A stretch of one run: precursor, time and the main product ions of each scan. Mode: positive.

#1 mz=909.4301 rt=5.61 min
m/z 155.070 <100.0>; 173.081 <26.4>; 217.107 <24.2>; 111.044 <15.3>; 433.206 <10.2>; 156.073 <8.5>; 261.133 <6.8>; 83.050 <6.5>; 389.180 <6.3>; 129.055 <6.0>; 865.405 <5.1>; 199.096 <4.9>; 909.430 <4.6>; 127.075 <3.9>; 649.305 <2.7>; 137.060 <2.4>; 477.233 <2.3>; 218.110 <2.3>; 434.210 <2.3>; 101.060 <2.1>; 113.060 <2.0>.

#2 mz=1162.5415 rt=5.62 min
m/z 155.070 <100.0>; 217.107 <36.8>; 219.076 <35.4>; 173.081 <27.5>; 433.206 <16.1>; 111.044 <14.3>; 649.305 <9.3>; 156.073 <7.9>; 389.180 <7.7>; 261.133 <7.7>; 1145.509 <6.7>; 865.405 <5.4>; 281.112 <5.2>; 129.055 <5.2>; 435.175 <5.1>; 325.139 <5.0>; 83.050 <5.0>; 1146.512 <4.9>; 434.209 <4.0>; 220.079 <4.0>; 199.096 <3.9>; 218.110 <3.8>; 263.102 <3.8>; 127.075 <3.2>; 650.309 <2.9>; 651.273 <2.9>; 607.249 <2.6>; 477.231 <2.5>.

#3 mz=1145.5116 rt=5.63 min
m/z 155.070 <100.0>; 219.076 <35.0>; 217.107 <34.6>; 173.081 <26.5>; 111.044 <15.1>; 433.206 <13.6>; 156.073 <8.1>; 389.180 <7.3>; 261.133 <6.9>; 649.305 <6.7>; 83.050 <6.2>; 129.055 <6.2>; 435.174 <4.5>; 325.139 <4.4>; 263.102 <3.9>; 281.112 <3.8>; 127.075 <3.7>; 220.079 <3.6>; 218.110 <3.5>; 199.096 <3.4>; 865.405 <3.2>; 434.210 <3.2>; 1145.509 <2.8>; 650.308 <2.6>; 107.070 <2.4>; 101.060 <2.2>; 651.274 <2.2>; 89.060 <2.1>.

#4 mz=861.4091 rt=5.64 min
m/z 861.407 <100.0>; 270.315 <16.1>; 155.070 <6.7>; 271.318 <2.5>; 173.081 <2.2>; 111.045 <1.8>; 217.107 <1.8>; 149.073 <1.3>; 433.206 <1.1>; 219.076 <1.1>; 270.288 <0.9>; 452.190 <0.9>; 473.210 <0.8>; 103.077 <0.8>; 89.061 <0.7>; 689.311 <0.7>; 627.309 <0.7>; 156.075 <0.7>; 557.266 <0.7>; 773.366 <0.7>; 259.109 <0.6>; 193.099 <0.6>; 365.176 <0.6>; 123.093 <0.6>; 251.084 <0.5>.

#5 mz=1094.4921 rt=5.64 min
m/z 155.070 <100.0>; 217.107 <38.3>; 259.107 <35.0>; 219.076 <32.4>; 149.071 <29.8>; 173.081 <26.9>; 193.097 <25.7>; 365.170 <24.8>; 1077.474 <21.6>; 111.044 <20.3>; 433.206 <16.2>; 1078.479 <15.6>; 581.270 <9.3>; 175.087 <8.1>; 303.133 <7.9>; 156.074 <7.5>; 261.133 <7.3>; 241.097 <7.0>; 323.114 <7.0>; 231.116 <6.6>; 649.305 <6.4>; 129.055 <6.0>; 366.173 <5.9>; 213.102 <5.7>; 281.113 <5.2>; 107.071 <5.0>; 260.111 <4.9>; 435.174 <4.8>.

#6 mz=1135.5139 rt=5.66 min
m/z 1135.512 <100.0>; 270.315 <12.6>; 271.318 <3.9>; 155.070 <1.5>; 615.259 <1.4>; 689.299 <1.1>; 473.200 <1.1>; 759.337 <0.9>; 831.361 <0.9>; 685.316 <0.8>; 901.418 <0.8>; 270.288 <0.7>; 975.450 <0.7>; 543.251 <0.7>; 103.077 <0.6>; 905.413 <0.5>; 832.373 <0.5>; 1047.479 <0.5>.

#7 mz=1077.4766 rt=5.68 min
m/z 155.070 <100.0>; 217.107 <41.4>; 259.107 <38.7>; 219.076 <36.3>; 149.071 <32.6>; 173.081 <31.1>; 365.170 <30.2>; 193.097 <28.3>; 111.044 <22.7>; 433.206 <20.6>; 323.113 <12.2>; 1077.474 <11.0>; 261.133 <10.3>; 581.269 <9.6>; 213.105 <9.2>; 303.133 <9.1>; 175.087 <8.9>; 175.050 <8.7>; 649.305 <7.9>; 156.073 <7.9>; 129.055 <7.4>; 83.050 <7.2>; 231.112 <6.9>; 107.072 <5.8>; 389.180 <5.8>; 241.097 <5.7>; 435.174 <5.6>; 255.134 <5.6>.

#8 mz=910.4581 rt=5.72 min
m/z 155.070 <100.0>; 217.107 <32.3>; 173.081 <28.6>; 865.404 <24.7>; 111.044 <14.8>; 433.206 <12.5>; 866.408 <9.5>; 389.180 <8.4>; 910.463 <8.1>; 156.074 <7.0>; 129.056 <6.8>; 83.050 <6.6>; 261.133 <4.7>; 199.099 <3.5>; 101.060 <3.4>; 127.075 <3.3>; 821.375 <3.2>; 218.114 <2.8>; 434.218 <2.8>; 270.320 <2.6>; 649.322 <2.2>; 89.061 <2.2>; 867.426 <2.2>.

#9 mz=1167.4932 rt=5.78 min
m/z 1167.492 <100.0>; 1123.496 <2.0>; 155.070 <1.6>; 1124.500 <1.4>; 993.444 <1.0>; 689.298 <0.9>; 975.441 <0.7>; 473.198 <0.7>; 759.341 <0.6>; 543.241 <0.6>; 976.440 <0.6>; 219.077 <0.5>; 475.206 <0.5>; 405.170 <0.5>; 671.291 <0.5>; 994.456 <0.5>; 717.284 <0.5>; 905.397 <0.5>.

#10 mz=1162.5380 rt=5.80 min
m/z 155.070 <100.0>; 219.076 <37.1>; 217.107 <36.2>; 173.081 <27.7>; 111.044 <16.6>; 433.206 <15.9>; 649.305 <9.0>; 261.133 <8.3>; 156.073 <7.5>; 389.180 <6.8>; 325.139 <6.5>; 281.112 <6.0>; 83.050 <5.9>; 435.174 <5.5>; 129.054 <4.9>; 1145.511 <4.7>; 865.405 <4.4>; 263.102 <3.9>; 220.079 <3.9>; 1146.514 <3.7>; 199.096 <3.7>; 127.075 <3.6>; 218.110 <3.6>; 650.309 <3.3>; 434.209 <3.3>; 107.070 <2.8>; 651.274 <2.6>; 477.232 <2.6>.

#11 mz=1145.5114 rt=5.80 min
m/z 155.070 <100.0>; 219.076 <37.4>; 217.107 <35.8>; 173.081 <27.4>; 111.044 <15.5>; 433.206 <14.8>; 156.073 <7.9>; 261.133 <7.4>; 325.139 <7.4>; 389.180 <6.9>; 649.305 <6.8>; 83.050 <6.0>; 129.055 <5.6>; 281.112 <5.3>; 435.174 <5.0>; 220.079 <4.0>; 127.075 <3.9>; 218.110 <3.8>; 263.102 <3.6>; 199.096 <3.6>; 865.404 <3.3>; 434.210 <3.1>; 1145.511 <2.9>; 347.159 <2.8>; 107.070 <2.8>; 174.084 <2.5>; 650.310 <2.4>; 605.280 <2.2>.

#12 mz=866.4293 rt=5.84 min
m/z 155.070 <100.0>; 173.081 <35.6>; 217.107 <28.8>; 111.044 <16.8>; 849.410 <14.7>; 156.073 <10.9>; 389.180 <9.4>; 129.055 <8.6>; 850.413 <8.1>; 433.206 <7.9>; 83.050 <6.7>; 127.075 <4.3>; 218.110 <4.1>; 101.060 <4.0>; 174.084 <3.5>; 345.153 <3.3>; 261.133 <3.0>; 199.096 <2.7>; 390.183 <2.4>; 434.209 <2.3>; 227.127 <2.3>.

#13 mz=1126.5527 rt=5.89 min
m/z 155.070 <100.0>; 217.107 <26.3>; 173.081 <24.1>; 111.044 <13.5>; 1081.506 <11.9>; 156.073 <8.8>; 433.206 <8.3>; 389.180 <6.2>; 129.055 <6.1>; 83.050 <6.1>; 261.133 <4.6>; 127.075 <4.2>; 649.306 <3.6>; 1126.547 <3.2>; 1082.507 <3.2>; 218.110 <3.0>; 199.096 <3.0>; 1037.476 <2.2>; 174.084 <2.2>; 113.060 <2.1>.

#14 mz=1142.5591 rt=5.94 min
m/z 155.070 <100.0>; 217.107 <29.3>; 173.081 <26.0>; 111.044 <13.3>; 433.206 <10.7>; 389.180 <7.8>; 156.073 <7.5>; 1125.531 <7.2>; 83.050 <6.4>; 261.133 <6.4>; 129.055 <5.5>; 649.305 <5.3>; 1126.534 <5.3>; 127.075 <3.8>; 199.096 <3.6>; 1081.506 <3.0>; 605.279 <2.6>; 477.233 <2.6>; 1082.507 <2.3>; 345.153 <2.2>; 218.110 <2.2>; 113.060 <2.0>.

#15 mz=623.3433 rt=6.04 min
m/z 103.076 <100.0>; 155.070 <41.1>; 147.101 <27.5>; 195.050 <21.4>; 217.107 <16.5>; 173.081 <16.1>; 111.044 <11.2>; 183.050 <7.7>; 104.079 <7.6>; 89.060 <7.5>; 221.066 <7.0>; 225.042 <7.0>; 147.047 <5.7>; 196.051 <5.6>; 169.034 <5.5>; 433.206 <5.3>; 237.079 <5.2>; 208.102 <4.4>; 129.055 <4.0>; 148.105 <4.0>; 261.133 <3.7>; 156.074 <3.5>; 87.045 <3.5>; 133.086 <3.4>; 83.050 <3.3>; 223.063 <3.3>; 95.016 <2.9>; 197.047 <2.9>.

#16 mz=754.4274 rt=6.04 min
m/z 103.076 <100.0>; 155.070 <73.1>; 147.101 <29.9>; 397.212 <27.3>; 173.081 <22.9>; 217.107 <21.0>; 89.060 <20.7>; 111.044 <16.4>; 219.076 <14.7>; 133.086 <13.0>; 149.071 <10.0>; 385.242 <9.5>; 147.047 <7.8>; 398.215 <7.7>; 433.206 <6.7>; 237.079 <6.1>; 193.097 <5.8>; 83.050 <5.5>; 129.055 <5.5>; 104.079 <5.4>; 389.180 <5.3>; 225.042 <5.2>; 95.016 <5.1>; 261.133 <4.9>; 156.073 <4.7>; 259.108 <4.6>; 87.044 <4.3>; 177.112 <4.1>.

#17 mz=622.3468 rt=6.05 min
m/z 103.076 <100.0>; 147.101 <28.0>; 155.070 <22.2>; 195.050 <22.1>; 217.107 <9.9>; 237.079 <9.5>; 173.081 <9.0>; 225.043 <8.5>; 147.047 <7.3>; 221.066 <6.9>; 183.050 <6.2>; 89.060 <6.0>; 111.044 <5.8>; 104.079 <5.6>; 169.034 <5.0>; 255.089 <4.3>; 223.063 <3.3>; 433.207 <3.3>; 95.016 <3.3>; 191.073 <3.3>; 133.086 <3.1>; 196.051 <3.0>; 265.091 <3.0>; 208.102 <2.9>; 87.044 <2.7>; 209.066 <2.5>; 159.101 <2.4>; 115.076 <2.4>.

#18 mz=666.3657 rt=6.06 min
m/z 155.070 <100.0>; 103.076 <96.9>; 649.305 <44.1>; 217.107 <36.8>; 173.081 <27.8>; 147.101 <22.8>; 650.309 <19.0>; 111.044 <14.3>; 147.047 <13.2>; 237.079 <10.2>; 156.074 <9.3>; 89.060 <6.1>; 433.206 <5.8>; 195.050 <5.7>; 225.042 <5.7>; 605.279 <5.7>; 255.090 <5.4>; 83.050 <5.4>; 191.073 <5.3>; 389.180 <5.1>; 129.055 <5.0>; 95.016 <4.6>; 104.079 <4.5>; 218.110 <4.5>; 249.079 <4.3>; 115.075 <3.7>; 127.075 <3.6>; 87.044 <3.3>.

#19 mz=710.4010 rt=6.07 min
m/z 103.076 <100.0>; 147.101 <31.6>; 397.211 <25.5>; 89.060 <16.2>; 155.070 <14.9>; 341.216 <14.0>; 133.086 <12.7>; 147.047 <8.7>; 237.079 <7.3>; 398.214 <7.3>; 225.043 <6.3>; 219.076 <6.2>; 217.106 <5.6>; 173.081 <5.4>; 104.079 <5.2>; 177.112 <4.3>; 95.016 <4.2>; 255.089 <3.9>; 191.073 <3.7>; 87.044 <3.5>; 111.044 <3.3>; 117.091 <3.3>; 241.074 <3.2>; 249.079 <3.2>; 342.220 <2.9>; 123.081 <2.8>; 115.075 <2.6>; 195.050 <2.6>.

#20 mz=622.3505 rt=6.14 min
m/z 103.076 <100.0>; 147.101 <29.6>; 253.164 <26.4>; 155.070 <18.8>; 397.212 <17.2>; 89.060 <16.4>; 133.086 <11.7>; 237.079 <10.2>; 147.047 <9.9>; 285.009 <8.0>; 225.043 <7.9>; 217.107 <5.9>; 104.079 <5.2>; 173.081 <5.2>; 95.016 <5.0>; 255.089 <5.0>; 398.215 <4.8>; 129.091 <4.8>; 191.073 <4.1>; 223.063 <3.8>; 219.076 <3.7>; 123.081 <3.4>; 87.045 <3.3>; 111.044 <3.3>; 254.172 <3.2>; 281.105 <3.2>; 195.050 <3.1>; 268.978 <3.1>.

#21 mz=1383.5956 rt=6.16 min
m/z 1383.594 <100.0>; 155.070 <3.9>; 1339.596 <1.7>; 1340.596 <1.6>; 156.074 <1.4>; 905.410 <1.3>; 473.204 <1.3>; 759.351 <1.3>; 219.077 <0.8>; 475.210 <0.8>; 1209.551 <0.7>; 689.306 <0.7>; 647.251 <0.7>; 173.082 <0.7>; 671.293 <0.7>; 217.109 <0.6>; 1191.546 <0.6>; 957.422 <0.6>; 760.341 <0.5>; 863.345 <0.5>.

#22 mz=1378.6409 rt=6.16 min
m/z 155.070 <100.0>; 217.107 <32.9>; 219.076 <32.4>; 173.081 <26.9>; 111.044 <15.6>; 433.206 <13.9>; 261.133 <7.9>; 649.305 <7.4>; 156.073 <7.2>; 389.180 <7.1>; 83.050 <6.2>; 325.139 <6.1>; 435.175 <5.7>; 129.055 <5.6>; 865.404 <5.1>; 281.113 <4.5>; 127.075 <4.1>; 263.102 <3.5>; 199.096 <3.3>; 220.079 <3.1>; 347.160 <3.1>; 218.110 <3.1>; 651.274 <3.0>; 434.209 <2.7>; 477.233 <2.6>; 1361.609 <2.5>; 650.308 <2.4>; 866.408 <2.3>.

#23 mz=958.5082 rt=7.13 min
m/z 297.045 <100.0>; 103.076 <94.5>; 298.046 <25.9>; 283.030 <25.4>; 285.009 <23.1>; 147.101 <22.2>; 155.070 <10.7>; 89.060 <9.0>; 303.019 <7.8>; 286.010 <6.5>; 299.042 <6.4>; 301.041 <6.2>; 133.086 <6.1>; 284.030 <6.0>; 268.977 <5.9>; 958.507 <5.2>; 104.079 <4.9>; 147.047 <4.9>; 309.045 <4.6>; 285.045 <4.2>; 341.072 <4.1>; 95.016 <4.0>; 107.052 <3.4>; 217.107 <3.2>; 447.347 <3.1>; 133.068 <3.1>; 173.080 <2.9>; 311.061 <2.8>.

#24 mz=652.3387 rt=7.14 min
m/z 103.076 <100.0>; 147.101 <25.4>; 311.097 <11.1>; 89.060 <9.2>; 225.043 <6.6>; 147.049 <5.9>; 104.079 <5.7>; 133.086 <5.2>; 95.016 <5.1>; 91.058 <4.4>; 155.070 <4.1>; 195.050 <3.8>; 191.073 <3.6>; 87.044 <3.4>; 312.099 <3.2>; 299.066 <2.8>; 344.976 <2.7>; 447.347 <2.4>; 183.051 <2.2>.

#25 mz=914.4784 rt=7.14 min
m/z 103.076 <100.0>; 297.045 <98.3>; 298.046 <27.0>; 147.101 <22.4>; 283.030 <19.4>; 285.009 <18.7>; 155.070 <10.9>; 89.060 <8.0>; 301.040 <7.2>; 299.043 <7.0>; 303.019 <6.6>; 341.072 <5.8>; 286.009 <5.3>; 147.047 <5.3>; 104.079 <5.0>; 133.086 <5.0>; 268.978 <4.7>; 284.030 <4.7>; 95.016 <4.2>; 914.475 <4.1>; 173.081 <3.9>; 217.107 <3.6>; 309.045 <3.6>; 285.044 <3.1>; 87.044 <3.0>; 133.068 <2.7>; 111.044 <2.5>; 191.073 <2.1>.

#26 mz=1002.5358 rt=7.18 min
m/z 103.076 <100.0>; 297.046 <97.0>; 285.009 <25.5>; 283.030 <24.2>; 298.046 <23.5>; 147.101 <22.1>; 89.060 <10.4>; 303.019 <8.3>; 155.070 <7.9>; 301.040 <7.4>; 268.977 <6.8>; 299.044 <6.8>; 286.009 <6.0>; 133.086 <5.9>; 147.047 <5.7>; 341.072 <5.5>; 284.030 <5.4>; 104.079 <4.6>; 95.016 <4.6>; 285.044 <4.3>; 309.045 <4.3>; 1002.544 <3.6>; 191.073 <3.4>; 193.097 <3.1>; 87.044 <3.1>; 133.068 <2.8>; 173.081 <2.7>; 447.345 <2.6>.

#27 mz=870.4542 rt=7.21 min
m/z 103.076 <100.0>; 297.045 <99.3>; 298.046 <27.0>; 147.101 <20.8>; 283.030 <19.3>; 285.009 <16.7>; 155.070 <10.2>; 89.060 <8.4>; 299.043 <7.8>; 301.040 <5.8>; 133.086 <5.7>; 341.072 <5.5>; 104.079 <5.0>; 147.047 <5.0>; 268.978 <4.9>; 303.019 <4.7>; 284.031 <4.4>; 95.016 <4.1>; 870.451 <3.9>; 286.009 <3.8>; 285.045 <3.3>; 309.045 <3.0>; 217.106 <3.0>; 133.069 <2.6>; 447.345 <2.5>; 111.044 <2.4>; 173.080 <2.4>; 302.040 <2.1>.

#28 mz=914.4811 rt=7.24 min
m/z 297.046 <100.0>; 103.076 <85.2>; 298.046 <25.0>; 283.030 <24.0>; 285.009 <21.2>; 147.101 <18.8>; 89.060 <10.1>; 155.070 <9.1>; 133.086 <6.4>; 284.030 <5.8>; 303.019 <5.7>; 309.045 <5.6>; 299.042 <5.6>; 286.010 <5.4>; 301.040 <5.2>; 133.068 <4.8>; 268.977 <4.4>; 104.079 <4.3>; 285.044 <4.0>; 107.052 <3.9>; 147.047 <3.7>; 311.060 <3.4>; 193.097 <3.3>; 341.071 <3.2>; 914.474 <3.2>; 217.107 <3.2>; 173.080 <3.1>; 95.016 <3.0>.

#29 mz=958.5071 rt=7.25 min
m/z 297.045 <100.0>; 103.076 <96.7>; 298.046 <24.8>; 283.030 <22.3>; 285.009 <21.7>; 147.101 <20.9>; 89.060 <9.0>; 301.040 <7.9>; 155.070 <7.4>; 303.018 <6.7>; 147.047 <6.2>; 299.043 <6.2>; 286.009 <6.2>; 284.031 <5.7>; 268.978 <5.6>; 341.072 <5.5>; 133.086 <4.8>; 104.079 <4.7>; 95.016 <4.6>; 309.045 <4.4>; 285.044 <3.9>; 447.345 <3.6>; 958.510 <3.6>; 87.044 <3.0>; 193.097 <2.8>; 133.068 <2.6>; 191.073 <2.3>; 266.998 <2.3>.

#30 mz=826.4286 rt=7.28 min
m/z 103.076 <100.0>; 297.046 <87.8>; 298.046 <25.5>; 147.101 <19.4>; 283.030 <15.7>; 285.009 <13.2>; 89.060 <10.7>; 155.070 <8.1>; 299.042 <7.7>; 133.086 <7.1>; 147.047 <6.2>; 301.041 <6.0>; 95.016 <5.6>; 341.071 <5.3>; 104.079 <4.8>; 268.978 <4.3>; 303.018 <3.9>; 284.031 <3.7>; 87.045 <3.6>; 285.044 <3.6>; 286.009 <3.5>; 826.419 <3.1>; 193.097 <3.1>; 309.045 <2.9>; 217.106 <2.3>; 173.080 <2.3>; 418.995 <2.3>; 133.068 <2.3>.

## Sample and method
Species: Homo sapiens
MS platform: Q Exactive
Preparation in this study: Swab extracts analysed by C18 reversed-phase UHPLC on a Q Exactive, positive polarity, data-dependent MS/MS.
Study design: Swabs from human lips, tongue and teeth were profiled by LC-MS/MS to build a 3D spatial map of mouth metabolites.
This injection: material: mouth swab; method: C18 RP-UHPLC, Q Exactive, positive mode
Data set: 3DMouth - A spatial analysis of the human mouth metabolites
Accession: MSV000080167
